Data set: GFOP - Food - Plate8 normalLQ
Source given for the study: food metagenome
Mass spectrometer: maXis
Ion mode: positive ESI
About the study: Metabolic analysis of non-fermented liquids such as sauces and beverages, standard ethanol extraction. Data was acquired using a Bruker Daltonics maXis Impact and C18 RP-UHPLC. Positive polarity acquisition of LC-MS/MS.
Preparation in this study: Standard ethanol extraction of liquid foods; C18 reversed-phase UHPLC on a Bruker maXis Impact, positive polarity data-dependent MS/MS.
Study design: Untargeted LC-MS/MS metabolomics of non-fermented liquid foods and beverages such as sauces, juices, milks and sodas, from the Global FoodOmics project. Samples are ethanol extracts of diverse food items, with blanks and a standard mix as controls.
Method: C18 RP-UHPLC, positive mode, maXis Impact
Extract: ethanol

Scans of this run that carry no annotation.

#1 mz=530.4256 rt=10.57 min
71.088 8
73.031 7
80.058 11
85.104 24
87.046 9
87.064 6
89.063 67
99.084 10
102.071 9
109.077 6
115.078 6
117.094 43
127.153 7
131.075 6
133.090 100
134.093 8
162.111 9
175.138 16
177.117 79
178.120 10
221.143 5
235.161 6

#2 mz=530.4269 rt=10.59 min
59.056 6
71.088 10
73.033 5
80.058 9
85.105 17
87.048 7
87.064 7
89.063 70
90.066 7
99.120 4
102.070 9
117.095 26
131.077 5
131.096 5
133.090 100
134.096 6
162.111 4
175.139 7
177.118 58
221.145 5
323.213 5
527.444 6

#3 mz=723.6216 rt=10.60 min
71.089 18
85.105 50
89.063 22
97.104 17
99.120 26
103.079 32
111.120 22
113.137 29
117.095 32
127.152 34
133.090 12
141.168 39
155.184 27
175.138 20
197.232 64
225.265 22
241.261 34
269.291 18
299.304 100
300.308 24
357.349 57
358.352 14

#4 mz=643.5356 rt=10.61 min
643.536 100
643.874 1
643.963 1

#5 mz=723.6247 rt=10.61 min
71.089 16
85.105 47
87.084 12
89.063 14
97.105 17
99.121 22
103.079 36
111.121 19
113.136 23
117.095 27
125.137 11
127.153 33
141.169 37
155.185 22
175.139 17
197.233 57
225.266 17
241.262 29
299.305 100
300.309 23
357.349 53
358.352 14

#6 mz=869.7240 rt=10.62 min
71.089 9
85.105 25
89.063 22
97.105 11
99.121 16
111.121 15
113.137 23
117.095 29
125.137 11
127.153 29
133.091 19
141.169 29
155.185 15
175.139 28
191.134 20
197.234 79
198.237 13
241.261 52
285.289 29
329.317 100
330.320 21
387.361 22

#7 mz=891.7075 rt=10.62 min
891.707 100

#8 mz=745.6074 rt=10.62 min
745.607 100

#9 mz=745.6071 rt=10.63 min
745.607 100

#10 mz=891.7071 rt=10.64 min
891.707 100

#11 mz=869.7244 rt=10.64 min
85.105 26
89.063 21
97.105 11
99.121 16
111.121 13
113.137 25
117.095 28
127.153 31
133.091 16
141.169 25
155.185 13
169.201 11
175.139 27
191.135 17
197.233 72
198.237 12
241.261 51
271.273 24
285.290 25
329.317 100
330.320 22
387.361 20

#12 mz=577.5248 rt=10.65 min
71.089 33
83.090 16
85.104 100
87.085 21
97.105 30
99.121 36
103.080 34
111.120 25
113.135 14
117.097 33
125.137 13
127.153 25
133.092 14
141.169 21
155.184 34
169.200 36
175.137 11
183.218 14
225.267 30
269.292 19
327.338 30
385.383 11

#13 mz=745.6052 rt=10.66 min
745.605 100
745.969 1

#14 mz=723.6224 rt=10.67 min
71.089 15
85.105 37
87.084 14
97.105 11
99.120 17
103.079 36
111.121 12
113.136 22
117.095 17
125.137 9
127.153 29
141.168 31
155.185 17
175.139 11
197.233 65
198.236 10
241.261 33
242.264 6
299.304 100
300.308 22
357.348 38
358.352 9

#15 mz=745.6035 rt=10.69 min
745.604 100
745.969 1

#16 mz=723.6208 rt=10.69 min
71.089 15
83.089 5
85.104 38
87.084 14
97.105 11
99.120 16
103.079 35
111.120 13
113.136 21
117.095 17
125.136 8
127.152 30
141.168 30
155.184 16
175.138 10
197.232 61
198.236 10
241.260 32
299.304 100
300.307 21
357.348 32
358.350 8

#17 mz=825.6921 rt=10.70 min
71.089 7
85.104 16
87.047 6
89.063 69
99.120 10
111.120 6
113.136 14
117.095 19
127.152 13
129.095 8
131.111 41
141.167 13
147.106 33
155.184 9
175.139 11
197.232 23
241.260 7
285.287 100
286.291 20
343.331 81
344.335 20
401.375 7

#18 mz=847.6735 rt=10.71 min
847.674 100

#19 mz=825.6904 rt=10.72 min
71.089 7
85.104 18
87.047 7
89.063 69
99.120 8
111.120 6
113.136 12
117.094 17
127.152 14
129.094 7
131.110 42
141.167 13
147.106 35
155.184 8
175.138 11
197.232 25
241.259 9
285.287 100
286.290 20
343.331 84
344.334 20
401.375 8

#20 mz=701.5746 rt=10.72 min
701.575 100

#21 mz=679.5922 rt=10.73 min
71.089 15
85.105 42
87.047 12
89.063 100
97.104 13
99.120 19
111.121 9
113.136 18
117.095 22
127.152 15
131.110 34
141.168 18
147.105 38
155.184 16
169.200 14
225.265 16
313.319 63
314.321 11
371.363 48
372.366 18
676.494 14
676.994 12

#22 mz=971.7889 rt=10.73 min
85.104 19
89.063 71
113.136 17
117.095 24
127.151 17
131.110 48
141.168 13
147.105 18
169.200 15
175.138 20
177.117 34
197.232 30
235.161 12
241.260 17
257.255 71
285.287 100
286.290 19
315.298 63
316.302 14
329.315 22
373.342 14
431.386 14

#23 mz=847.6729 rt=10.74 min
847.674 100
848.063 1

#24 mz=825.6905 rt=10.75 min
71.089 8
85.104 18
87.047 7
89.063 76
99.120 9
111.120 8
113.136 12
117.094 16
127.152 16
129.095 9
131.110 46
141.168 15
147.106 36
155.184 9
175.138 11
197.232 25
241.260 9
285.287 100
286.290 21
343.331 87
344.334 21
401.374 7

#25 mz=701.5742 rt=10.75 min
701.574 100

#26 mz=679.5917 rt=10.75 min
71.089 25
85.104 65
87.047 15
89.063 100
97.105 17
99.120 21
111.120 13
113.136 22
117.094 41
127.152 27
131.110 32
141.167 24
147.106 28
155.184 26
175.138 13
197.233 23
255.277 26
313.319 84
314.322 18
371.364 43
372.365 13
676.491 18

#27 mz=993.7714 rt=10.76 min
993.773 100

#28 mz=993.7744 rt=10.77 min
993.774 100

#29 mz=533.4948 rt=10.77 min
71.089 40
83.091 7
85.105 100
86.110 8
97.105 15
99.121 29
111.118 7
113.137 27
117.094 31
125.134 5
127.152 15
141.166 13
155.185 18
169.200 15
183.218 10
225.264 24
283.308 12
284.312 8
341.350 8
530.393 9
530.898 5
531.404 5

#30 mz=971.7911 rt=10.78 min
85.105 19
89.063 70
99.120 12
113.136 19
117.095 26
127.152 16
131.111 55
147.106 26
169.200 21
175.138 19
177.118 26
197.232 23
213.228 11
241.259 11
257.255 100
258.258 18
285.288 67
286.290 14
315.299 89
316.303 21
329.315 16
373.342 13
